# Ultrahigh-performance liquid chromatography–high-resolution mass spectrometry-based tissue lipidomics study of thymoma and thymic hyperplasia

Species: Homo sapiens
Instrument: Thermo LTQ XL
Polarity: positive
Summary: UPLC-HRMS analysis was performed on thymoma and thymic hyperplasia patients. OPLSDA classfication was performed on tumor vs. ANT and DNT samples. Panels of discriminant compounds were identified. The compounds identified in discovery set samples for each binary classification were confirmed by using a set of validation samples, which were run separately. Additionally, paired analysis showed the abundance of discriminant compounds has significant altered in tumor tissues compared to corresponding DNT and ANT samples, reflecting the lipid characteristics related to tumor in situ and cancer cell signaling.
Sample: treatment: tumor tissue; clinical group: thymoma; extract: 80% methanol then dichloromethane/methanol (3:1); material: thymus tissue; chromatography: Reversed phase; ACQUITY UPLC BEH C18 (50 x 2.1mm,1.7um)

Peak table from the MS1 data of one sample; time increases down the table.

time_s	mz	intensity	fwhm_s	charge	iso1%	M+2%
52	444.678	7.9e3	8	-	-	-
53	445.688	3.3e4	5	2	58	-
53	400.376	2.6e4	5	-	-	-
53	550.443	2.4e4	5	1	27	-
53	732.543	2.4e4	4	-	-	-
53	482.323	2.3e4	6	-	-	-
53	566.262	2.2e4	5	-	-	-
53	502.368	2.1e4	4	-	-	-
53	550.287	1.8e4	5	-	-	-
53	502.203	1.7e4	5	-	-	-
53	776.573	1.1e4	4	-	-	-
53	746.559	1.0e4	4	-	-	-
53	574.312	1.0e4	5	-	-	-
53	598.269	1.0e4	4	-	-	-
53	584.309	9.1e3	5	-	-	-
53	962.572	7.9e3	7	-	-	-
54	644.491	4.2e4	5	1	39	-
54	264.145	3.9e4	4	-	-	-
54	461.288	3.9e4	9	1	32	-
54	1055.605	3.8e4	5	1	71	-
54	1006.595	3.2e4	6	-	-	-
54	548.297	3.0e4	7	1	35	-
54	688.517	2.1e4	5	1	39	-
54	407.325	1.9e4	5	-	-	-
54	658.507	1.5e4	6	-	-	-
54	473.314	1.4e4	4	-	-	-
54	198.693	1.4e4	11	-	-	-
54	508.337	1.1e4	5	-	-	-
54	702.532	9.1e3	7	-	-	-
54	554.321	8.9e3	4	-	-	-
54	523.244	7.8e3	4	-	-	-
54	440.383	6.2e3	4	-	-	-
55	463.129	8.7e4	4	1	15	15
55	600.465	5.3e4	5	1	28	-
55	997.621	3.6e4	5	1	53	-
55	508.186	3.4e4	5	-	-	-
55	396.455	2.3e4	5	-	-	-
55	528.331	1.6e4	8	-	-	-
55	621.394	9.6e3	4	-	-	-
55	511.301	9.0e3	4	-	-	-
